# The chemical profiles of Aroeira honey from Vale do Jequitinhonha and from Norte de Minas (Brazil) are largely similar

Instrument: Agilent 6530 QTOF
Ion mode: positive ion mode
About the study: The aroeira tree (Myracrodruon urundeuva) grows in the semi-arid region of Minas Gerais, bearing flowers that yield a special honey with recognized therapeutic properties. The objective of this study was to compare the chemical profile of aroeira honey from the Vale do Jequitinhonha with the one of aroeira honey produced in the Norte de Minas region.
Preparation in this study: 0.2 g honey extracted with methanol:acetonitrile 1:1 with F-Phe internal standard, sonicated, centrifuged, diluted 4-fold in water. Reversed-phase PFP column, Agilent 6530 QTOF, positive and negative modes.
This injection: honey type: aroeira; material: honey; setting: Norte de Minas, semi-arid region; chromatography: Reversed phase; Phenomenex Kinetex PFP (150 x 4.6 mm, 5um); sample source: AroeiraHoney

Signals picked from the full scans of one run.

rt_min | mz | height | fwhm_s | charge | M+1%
8.75 | 271.109 | 2.4e3 | 4 | - | -
8.75 | 261.129 | 1.7e3 | 21 | - | -
8.75 | 217.105 | 1.2e3 | 12 | - | -
8.75 | 211.087 | 2.1e3 | 5 | - | -
8.75 | 273.183 | 1.2e3 | 8 | - | -
8.75 | 136.113 | 1.0e3 | 11 | - | -
8.75 | 229.070 | 1.0e3 | 10 | - | -
8.76 | 105.034 | 1.8e3 | 4 | - | -
8.76 | 429.240 | 1.0e3 | 10 | - | -
8.77 | 124.040 | 9.7e2 | 4 | - | -
8.78 | 499.143 | 1.7e3 | 5 | 1 | 41
8.78 | 149.059 | 1.6e3 | 24 | - | -
8.78 | 108.081 | 1.4e3 | 23 | - | -
8.78 | 355.071 | 1.2e3 | 6 | - | -
8.79 | 155.154 | 3.9e3 | 12 | - | -
8.79 | 267.131 | 1.5e3 | 4 | - | -
8.79 | 265.024 | 1.4e3 | 13 | - | -
8.79 | 376.105 | 1.2e3 | 5 | - | -
8.79 | 303.146 | 1.2e3 | 5 | - | -
8.80 | 141.960 | 1.3e3 | 4 | - | -
8.80 | 144.102 | 1.1e3 | 11 | - | -
8.81 | 211.151 | 1.6e3 | 4 | - | -
8.81 | 111.091 | 1.1e3 | 13 | - | -
8.81 | 279.067 | 2.5e3 | 5 | - | -
8.81 | 127.076 | 1.1e3 | 6 | - | -
8.81 | 133.102 | 9.5e2 | 5 | - | -
8.82 | 169.123 | 3.6e3 | 4 | - | -
8.82 | 123.117 | 3.3e3 | 4 | - | -
8.82 | 187.133 | 1.8e3 | 3 | - | -
8.82 | 295.040 | 1.6e3 | 5 | - | -
8.82 | 107.086 | 1.5e3 | 4 | - | -
8.82 | 139.113 | 1.2e3 | 6 | - | -
8.82 | 376.196 | 9.9e2 | 4 | - | -
8.83 | 151.112 | 3.8e3 | 5 | - | -
8.83 | 483.203 | 3.7e3 | 2 | 1 | 25
8.83 | 209.116 | 3.3e3 | 7 | - | -
8.83 | 109.101 | 3.1e3 | 8 | - | -
8.83 | 273.119 | 2.2e3 | 4 | - | -
8.83 | 305.068 | 1.8e3 | 5 | - | -
8.83 | 334.108 | 1.7e3 | 13 | - | -
8.83 | 305.159 | 1.6e3 | 6 | - | -
8.83 | 116.071 | 1.4e3 | 7 | - | -
8.83 | 224.119 | 1.3e3 | 3 | - | -
8.83 | 195.067 | 1.3e3 | 4 | - | -
8.83 | 157.121 | 1.1e3 | 3 | - | -
8.83 | 281.061 | 9.5e2 | 4 | - | -
8.84 | 166.123 | 2.3e3 | 5 | - | -
8.84 | 161.057 | 1.2e3 | 9 | - | -
8.84 | 275.111 | 1.1e3 | 6 | - | -
8.84 | 210.980 | 1.0e3 | 4 | - | -
8.84 | 111.082 | 9.9e2 | 6 | - | -
8.85 | 204.073 | 2.6e3 | 4 | - | -
8.85 | 341.068 | 1.6e3 | 5 | - | -
8.85 | 629.186 | 1.3e3 | 3 | - | -
8.85 | 483.110 | 1.1e3 | 2 | - | -
8.86 | 118.981 | 3.0e3 | 7 | - | -
8.86 | 205.030 | 2.8e3 | 5 | - | -
8.86 | 243.002 | 1.4e3 | 6 | - | -
8.86 | 148.992 | 9.7e2 | 7 | - | -
8.86 | 136.076 | 4.0e3 | 4 | - | -
8.86 | 369.083 | 3.0e3 | 4 | 1 | 40
8.86 | 225.034 | 2.4e3 | 5 | - | -
8.86 | 365.103 | 1.9e3 | 6 | - | -
8.86 | 407.139 | 1.7e3 | 6 | - | -
8.86 | 193.016 | 1.5e3 | 5 | - | -
8.86 | 360.109 | 1.3e3 | 7 | - | -
8.86 | 175.004 | 1.1e3 | 6 | - | -
8.86 | 210.986 | 1.0e3 | 8 | - | -
8.86 | 148.052 | 1.0e3 | 6 | - | -
8.86 | 307.152 | 9.8e2 | 13 | - | -
8.86 | 345.046 | 9.7e2 | 5 | - | -
8.87 | 208.990 | 4.0e3 | 6 | - | -
8.87 | 403.071 | 4.0e3 | 4 | 1 | 23
8.87 | 159.042 | 3.9e3 | 5 | 1 | 15
8.87 | 135.044 | 3.8e3 | 6 | - | -
8.87 | 425.055 | 3.3e3 | 5 | 1 | 26
8.87 | 401.033 | 3.3e3 | 4 | 1 | 24
8.87 | 393.298 | 3.2e3 | 22 | - | -
8.87 | 254.951 | 2.8e3 | 7 | - | -
8.87 | 431.067 | 2.7e3 | 4 | - | -
8.87 | 414.271 | 2.5e3 | 13 | - | -
8.87 | 629.091 | 2.2e3 | 5 | 1 | 52
8.87 | 449.076 | 1.9e3 | 5 | - | -
8.87 | 105.039 | 1.8e3 | 5 | - | -
8.87 | 162.041 | 1.6e3 | 3 | - | -
8.87 | 623.075 | 1.6e3 | 4 | - | -
8.87 | 207.032 | 1.5e3 | 15 | - | -
8.87 | 303.012 | 1.4e3 | 6 | - | -
8.87 | 108.058 | 1.3e3 | 7 | - | -
8.87 | 805.133 | 1.2e3 | 3 | 1 | 66
8.87 | 501.050 | 1.2e3 | 3 | - | -
8.87 | 333.143 | 1.2e3 | 4 | - | -
8.87 | 321.096 | 1.1e3 | 3 | - | -
8.87 | 357.118 | 1.1e3 | 5 | - | -
8.87 | 102.508 | 1.0e3 | 6 | - | -
8.87 | 384.195 | 9.9e2 | 9 | - | -
8.87 | 681.222 | 9.6e2 | 4 | - | -
8.88 | 607.110 | 3.8e3 | 4 | 1 | 31
8.88 | 236.985 | 3.6e3 | 5 | 1 | 18
8.88 | 300.980 | 3.5e3 | 5 | - | -
8.88 | 264.980 | 3.5e3 | 7 | - | -
8.88 | 234.032 | 3.1e3 | 5 | - | -
8.88 | 253.031 | 2.9e3 | 4 | - | -
8.88 | 156.033 | 2.6e3 | 4 | - | -
8.88 | 583.135 | 1.7e3 | 5 | - | -
8.88 | 569.147 | 1.7e3 | 3 | - | -
8.88 | 107.050 | 1.1e3 | 13 | - | -
8.88 | 153.136 | 1.1e3 | 13 | - | -
8.88 | 256.946 | 1.0e3 | 5 | - | -
8.88 | 371.075 | 9.5e2 | 3 | - | -
8.89 | 499.145 | 3.6e3 | 4 | - | -
8.89 | 315.156 | 1.9e3 | 27 | - | -
8.89 | 347.083 | 1.7e3 | 17 | - | -
8.89 | 119.051 | 1.6e3 | 11 | - | -
8.89 | 441.297 | 1.5e3 | 9 | - | -
8.89 | 401.077 | 1.5e3 | 5 | - | -
8.89 | 193.018 | 1.4e3 | 5 | - | -
8.89 | 210.962 | 1.2e3 | 8 | - | -
8.89 | 463.166 | 1.0e3 | 5 | - | -
8.90 | 535.238 | 3.5e3 | 4 | 1 | 33
8.90 | 147.984 | 2.0e3 | 4 | - | -
8.90 | 240.944 | 2.0e3 | 2 | - | -
8.90 | 115.055 | 1.3e3 | 6 | - | -
8.90 | 233.136 | 1.1e3 | 7 | - | -
8.91 | 285.124 | 3.6e3 | 4 | 1 | 24
8.91 | 305.152 | 1.6e3 | 5 | - | -
8.91 | 117.071 | 1.4e3 | 7 | - | -
8.91 | 128.144 | 9.9e2 | 4 | - | -
8.91 | 152.981 | 1.3e3 | 20 | - | -
8.91 | 355.130 | 1.3e3 | 5 | - | -
8.91 | 195.094 | 1.1e3 | 4 | - | -
8.91 | 345.150 | 1.1e3 | 9 | - | -
8.91 | 255.118 | 1.1e3 | 3 | - | -
8.92 | 455.155 | 3.6e3 | 4 | 1 | 20
8.92 | 241.944 | 2.5e3 | 13 | - | -
8.92 | 287.111 | 2.0e3 | 9 | - | -
8.92 | 223.001 | 1.8e3 | 8 | - | -
8.92 | 175.122 | 1.5e3 | 6 | - | -
8.92 | 513.160 | 1.4e3 | 4 | - | -
8.92 | 266.138 | 1.2e3 | 5 | - | -
8.93 | 267.121 | 3.2e3 | 4 | - | -
8.93 | 491.127 | 1.4e3 | 3 | - | -
8.93 | 143.072 | 1.1e3 | 4 | - | -
8.93 | 313.171 | 1.1e3 | 15 | - | -
8.93 | 345.041 | 9.5e2 | 5 | - | -
8.94 | 245.138 | 1.4e3 | 5 | - | -
8.94 | 116.070 | 1.4e3 | 3 | - | -
8.94 | 353.303 | 1.4e3 | 19 | - | -
8.94 | 131.070 | 1.3e3 | 4 | - | -
8.94 | 563.212 | 1.2e3 | 4 | - | -
8.94 | 216.125 | 1.0e3 | 10 | - | -
8.95 | 107.073 | 3.0e3 | 41 | - | -
8.95 | 299.104 | 2.0e3 | 5 | - | -
8.95 | 151.076 | 1.7e3 | 6 | - | -
8.95 | 130.191 | 1.5e3 | 4 | - | -
8.95 | 261.133 | 1.3e3 | 6 | - | -
8.96 | 355.071 | 3.2e3 | 4 | - | -
8.96 | 281.100 | 1.5e3 | 5 | - | -
8.96 | 339.096 | 1.4e3 | 5 | - | -
8.96 | 329.169 | 1.3e3 | 5 | - | -
8.96 | 116.931 | 1.2e3 | 7 | - | -
8.97 | 327.202 | 3.5e3 | 4 | - | -
8.97 | 133.065 | 1.6e3 | 9 | - | -
8.97 | 351.129 | 1.6e3 | 2 | - | -
8.97 | 371.043 | 1.0e3 | 3 | - | -
8.97 | 118.065 | 2.8e3 | 4 | - | -
8.97 | 365.158 | 1.1e3 | 6 | - | -
8.97 | 217.107 | 1.1e3 | 12 | - | -
8.97 | 283.111 | 1.1e3 | 2 | - | -
8.98 | 136.116 | 1.7e3 | 6 | - | -
8.98 | 218.119 | 1.6e3 | 3 | - | -
8.98 | 450.245 | 1.1e3 | 3 | - | -
8.98 | 123.082 | 1.1e3 | 5 | - | -
8.98 | 120.953 | 1.1e3 | 5 | - | -
8.98 | 104.050 | 1.1e3 | 6 | - | -
8.99 | 117.058 | 2.9e3 | 4 | - | -
8.99 | 351.134 | 1.8e3 | 3 | - | -
8.99 | 128.050 | 1.5e3 | 4 | - | -
8.99 | 121.101 | 9.5e2 | 8 | - | -
9.00 | 195.158 | 4.2e3 | 5 | - | -
9.00 | 263.073 | 4.0e3 | 3 | - | -
9.00 | 127.008 | 2.5e3 | 4 | - | -
9.00 | 409.155 | 2.4e3 | 4 | - | -
9.00 | 271.065 | 2.3e3 | 3 | - | -
9.00 | 513.214 | 2.1e3 | 3 | - | -
9.00 | 253.053 | 1.8e3 | 3 | - | -
9.00 | 243.022 | 1.6e3 | 4 | - | -
9.00 | 480.256 | 1.2e3 | 4 | - | -
9.00 | 267.066 | 1.1e3 | 5 | - | -
9.01 | 597.295 | 3.6e3 | 3 | 1 | 33
9.01 | 209.086 | 3.2e3 | 4 | 1 | 17
9.01 | 243.091 | 2.6e3 | 4 | - | -
9.01 | 325.072 | 2.5e3 | 4 | - | -
9.01 | 247.095 | 2.3e3 | 4 | - | -
9.01 | 143.002 | 2.1e3 | 4 | - | -
9.01 | 445.265 | 1.6e3 | 3 | - | -
9.01 | 469.203 | 1.6e3 | 3 | - | -
9.01 | 181.108 | 1.4e3 | 3 | - | -
9.01 | 169.123 | 1.3e3 | 4 | - | -
9.01 | 387.169 | 1.3e3 | 3 | - | -
9.01 | 323.033 | 1.2e3 | 3 | - | -
9.01 | 581.316 | 1.1e3 | 4 | - | -
9.01 | 249.089 | 1.0e3 | 3 | - | -
9.01 | 478.234 | 1.0e3 | 2 | - | -
9.01 | 192.140 | 9.9e2 | 7 | - | -
9.02 | 255.094 | 2.2e3 | 4 | - | -
9.02 | 111.082 | 2.1e3 | 7 | - | -
9.02 | 265.068 | 1.8e3 | 4 | - | -
9.02 | 371.176 | 1.4e3 | 4 | - | -
9.02 | 223.063 | 1.2e3 | 5 | - | -
9.02 | 449.197 | 1.0e3 | 3 | - | -
9.02 | 125.028 | 9.7e2 | 3 | - | -
9.02 | 248.096 | 9.5e2 | 5 | - | -
9.02 | 303.107 | 2.4e3 | 4 | - | -
9.02 | 261.117 | 1.9e3 | 4 | - | -
9.02 | 321.029 | 1.8e3 | 4 | - | -
9.02 | 151.112 | 1.6e3 | 6 | - | -
9.02 | 133.101 | 1.5e3 | 5 | - | -
9.02 | 179.107 | 9.6e2 | 4 | - | -
9.04 | 333.145 | 3.3e3 | 7 | 1 | 35
9.04 | 126.949 | 1.1e3 | 14 | - | -
9.05 | 363.164 | 2.8e3 | 4 | 1 | 21
9.05 | 161.058 | 1.0e3 | 3 | - | -
9.06 | 285.162 | 1.3e3 | 4 | - | -
9.06 | 265.024 | 1.3e3 | 17 | - | -
9.06 | 283.109 | 1.2e3 | 3 | - | -
9.06 | 365.109 | 9.7e2 | 9 | - | -
9.07 | 245.137 | 2.6e3 | 8 | - | -
9.07 | 216.981 | 1.1e3 | 17 | - | -
9.07 | 441.297 | 1.1e3 | 37 | - | -
9.07 | 399.128 | 1.0e3 | 26 | - | -
9.07 | 266.139 | 9.5e2 | 6 | - | -
9.08 | 299.103 | 3.1e3 | 4 | - | -
9.08 | 127.073 | 1.2e3 | 8 | - | -
9.08 | 317.115 | 1.1e3 | 5 | - | -
9.08 | 132.083 | 9.7e2 | 6 | - | -
9.08 | 284.106 | 1.6e3 | 4 | - | -
9.08 | 263.142 | 1.5e3 | 6 | - | -
9.08 | 279.160 | 1.2e3 | 15 | - | -
9.08 | 349.098 | 1.2e3 | 8 | - | -
9.08 | 141.959 | 1.2e3 | 7 | - | -
9.09 | 275.147 | 2.5e3 | 5 | - | -
9.09 | 123.081 | 1.2e3 | 13 | - | -
9.10 | 186.150 | 1.4e3 | 9 | - | -
9.10 | 305.151 | 1.4e3 | 3 | - | -
9.10 | 116.933 | 1.0e3 | 17 | - | -
9.11 | 285.124 | 3.8e3 | 4 | - | -
9.11 | 381.144 | 3.1e3 | 27 | - | -
9.11 | 267.119 | 2.6e3 | 7 | - | -
9.11 | 100.957 | 2.2e3 | 59 | - | -
9.11 | 445.800 | 1.5e3 | 6 | - | -
9.11 | 149.058 | 1.5e3 | 3 | - | -
9.11 | 261.129 | 1.4e3 | 14 | - | -
9.11 | 371.169 | 1.2e3 | 6 | - | -
9.11 | 216.123 | 1.1e3 | 3 | - | -
9.11 | 152.903 | 1.1e3 | 17 | - | -
9.12 | 276.160 | 2.4e3 | 3 | - | -
9.12 | 149.096 | 1.6e3 | 6 | - | -
9.13 | 334.107 | 2.1e3 | 14 | - | -
9.13 | 167.107 | 2.0e3 | 5 | - | -
9.13 | 130.065 | 1.5e3 | 12 | - | -
9.13 | 167.033 | 1.5e3 | 5 | - | -
9.13 | 372.161 | 1.0e3 | 5 | - | -
9.13 | 273.180 | 9.6e2 | 8 | - | -
9.14 | 111.045 | 1.2e3 | 18 | - | -
9.15 | 455.152 | 2.5e3 | 5 | - | -
9.15 | 357.209 | 2.4e3 | 4 | - | -
9.15 | 149.062 | 1.7e3 | 3 | - | -
9.15 | 137.964 | 1.6e3 | 7 | - | -
9.15 | 176.986 | 1.5e3 | 3 | - | -
9.15 | 223.097 | 1.5e3 | 11 | - | -
9.15 | 313.118 | 1.3e3 | 4 | - | -
9.16 | 455.158 | 1.4e3 | 4 | - | -
9.17 | 121.029 | 2.6e3 | 46 | - | -
9.17 | 379.151 | 1.6e3 | 7 | - | -
9.17 | 377.144 | 1.4e3 | 5 | - | -
9.17 | 186.073 | 1.2e3 | 5 | - | -
9.18 | 387.170 | 4.1e3 | 6 | - | -
9.18 | 597.294 | 2.8e3 | 5 | 1 | 34
9.18 | 195.078 | 2.3e3 | 4 | - | -
9.18 | 111.012 | 2.3e3 | 6 | - | -
9.18 | 245.098 | 1.8e3 | 6 | - | -
9.18 | 477.233 | 1.6e3 | 4 | - | -
9.18 | 171.138 | 1.2e3 | 5 | - | -
9.18 | 169.123 | 1.1e3 | 3 | - | -
9.18 | 301.048 | 1.1e3 | 3 | - | -
9.18 | 551.257 | 9.6e2 | 4 | - | -
9.18 | 249.092 | 2.8e3 | 6 | - | -
9.18 | 290.092 | 2.2e3 | 4 | - | -
9.18 | 449.191 | 1.6e3 | 5 | - | -
9.18 | 305.058 | 1.4e3 | 4 | - | -
9.18 | 108.996 | 1.3e3 | 5 | - | -
9.18 | 142.947 | 1.3e3 | 5 | - | -
9.18 | 505.135 | 1.2e3 | 4 | - | -
9.18 | 688.982 | 1.1e3 | 4 | - | -
9.18 | 443.138 | 1.1e3 | 6 | - | -
9.19 | 193.108 | 4.0e3 | 3 | - | -
9.19 | 365.227 | 3.8e3 | 4 | 1 | 28
9.19 | 325.027 | 2.9e3 | 4 | - | -
9.19 | 421.254 | 2.8e3 | 3 | - | -
9.19 | 182.123 | 2.8e3 | 3 | - | -
9.19 | 573.141 | 2.7e3 | 4 | - | -
9.19 | 223.065 | 2.7e3 | 4 | - | -
9.19 | 119.087 | 2.4e3 | 5 | - | -
9.19 | 430.201 | 2.4e3 | 4 | - | -
9.19 | 123.117 | 2.2e3 | 8 | - | -
9.19 | 248.096 | 2.2e3 | 5 | - | -
9.19 | 383.034 | 2.1e3 | 3 | - | -
9.19 | 291.081 | 2.1e3 | 6 | - | -
9.19 | 579.091 | 2.1e3 | 4 | - | -
9.19 | 581.267 | 2.1e3 | 3 | - | -
9.19 | 138.071 | 2.0e3 | 3 | - | -
9.19 | 267.065 | 2.0e3 | 6 | - | -
9.19 | 399.260 | 1.9e3 | 6 | 1 | 43
9.19 | 119.017 | 1.9e3 | 4 | - | -
9.19 | 527.228 | 1.9e3 | 5 | 1 | 31
9.19 | 266.068 | 1.8e3 | 4 | - | -
9.19 | 285.056 | 1.8e3 | 5 | - | -
9.19 | 151.043 | 1.7e3 | 3 | - | -
9.19 | 213.107 | 1.7e3 | 4 | - | -
9.19 | 497.233 | 1.5e3 | 4 | 1 | 44
9.19 | 599.069 | 1.5e3 | 5 | 1 | 60
9.19 | 619.071 | 1.3e3 | 2 | - | -
9.19 | 549.129 | 1.2e3 | 3 | - | -
9.19 | 139.007 | 1.2e3 | 6 | - | -
9.19 | 578.085 | 1.1e3 | 4 | - | -
9.19 | 409.156 | 1.1e3 | 7 | - | -
9.19 | 196.161 | 1.0e3 | 6 | - | -
9.19 | 151.112 | 1.0e3 | 12 | - | -
9.20 | 105.071 | 4.3e3 | 6 | - | -
9.20 | 253.052 | 4.2e3 | 5 | - | -
9.20 | 565.109 | 4.2e3 | 3 | - | -
9.20 | 401.249 | 4.1e3 | 4 | - | -
9.20 | 541.109 | 4.0e3 | 5 | 1 | 36
9.20 | 571.145 | 3.8e3 | 4 | - | -
9.20 | 263.129 | 3.3e3 | 4 | - | -
9.20 | 243.023 | 3.3e3 | 6 | - | -
9.20 | 547.134 | 2.5e3 | 3 | - | -
9.20 | 237.081 | 2.4e3 | 6 | - | -
9.20 | 577.093 | 2.2e3 | 4 | - | -
9.20 | 465.187 | 2.1e3 | 3 | - | -
9.20 | 545.134 | 2.1e3 | 4 | - | -
9.20 | 123.013 | 2.0e3 | 5 | - | -
9.20 | 439.235 | 1.9e3 | 5 | - | -
9.20 | 140.068 | 1.9e3 | 5 | - | -
9.20 | 331.060 | 1.9e3 | 4 | - | -
9.20 | 120.093 | 1.8e3 | 3 | - | -
9.20 | 277.093 | 1.7e3 | 5 | - | -
9.20 | 309.095 | 1.7e3 | 6 | - | -
9.20 | 465.237 | 1.7e3 | 4 | - | -
9.20 | 125.028 | 1.6e3 | 6 | - | -
9.20 | 141.025 | 1.4e3 | 3 | - | -
9.20 | 245.021 | 1.4e3 | 4 | - | -
9.20 | 198.110 | 1.4e3 | 3 | - | -
9.20 | 194.114 | 1.3e3 | 6 | - | -
9.20 | 529.185 | 1.3e3 | 2 | - | -
9.20 | 621.069 | 1.3e3 | 3 | - | -
9.20 | 182.625 | 1.2e3 | 3 | - | -
9.20 | 625.109 | 1.2e3 | 4 | - | -
9.20 | 598.078 | 1.0e3 | 5 | - | -
9.21 | 623.115 | 1.6e3 | 4 | - | -
9.21 | 341.048 | 1.4e3 | 2 | - | -
9.21 | 253.126 | 1.4e3 | 3 | - | -
9.21 | 124.992 | 1.4e3 | 7 | - | -
9.21 | 302.192 | 1.0e3 | 3 | - | -
9.21 | 383.237 | 1.0e3 | 3 | - | -
9.21 | 339.087 | 9.7e2 | 5 | - | -
9.22 | 393.122 | 2.5e3 | 6 | - | -
9.22 | 227.056 | 2.0e3 | 5 | - | -
9.22 | 303.107 | 1.1e3 | 5 | - | -
9.22 | 540.101 | 1.1e3 | 4 | - | -
9.22 | 489.281 | 1.1e3 | 5 | - | -
9.22 | 243.113 | 1.0e3 | 3 | - | -
9.23 | 541.223 | 2.7e3 | 6 | - | -
9.23 | 383.298 | 2.5e3 | 7 | - | -
9.23 | 449.197 | 1.6e3 | 7 | - | -
9.23 | 551.251 | 1.4e3 | 5 | - | -
9.23 | 533.264 | 1.3e3 | 5 | - | -
9.23 | 217.110 | 1.1e3 | 10 | - | -
9.24 | 371.180 | 2.5e3 | 6 | - | -
9.24 | 318.109 | 1.8e3 | 5 | - | -
9.24 | 105.034 | 1.2e3 | 10 | - | -
9.24 | 139.076 | 1.0e3 | 8 | - | -
9.24 | 305.156 | 1.2e3 | 12 | - | -
9.25 | 147.056 | 3.4e3 | 4 | - | -
9.25 | 303.138 | 1.9e3 | 5 | - | -
9.25 | 234.149 | 1.1e3 | 6 | - | -
9.25 | 200.106 | 1.1e3 | 4 | - | -
9.25 | 345.146 | 1.0e3 | 9 | - | -
9.26 | 127.074 | 1.2e3 | 16 | - | -
9.26 | 245.080 | 1.2e3 | 9 | - | -
9.26 | 362.197 | 1.1e3 | 3 | - | -
9.26 | 167.106 | 1.1e3 | 4 | - | -
9.27 | 228.101 | 1.6e3 | 9 | - | -
9.27 | 116.932 | 1.6e3 | 9 | - | -
9.27 | 359.159 | 1.2e3 | 8 | - | -
9.27 | 317.118 | 1.1e3 | 4 | - | -
9.28 | 144.067 | 3.8e3 | 3 | - | -
9.28 | 287.104 | 3.3e3 | 4 | - | -
9.28 | 285.124 | 2.8e3 | 5 | - | -
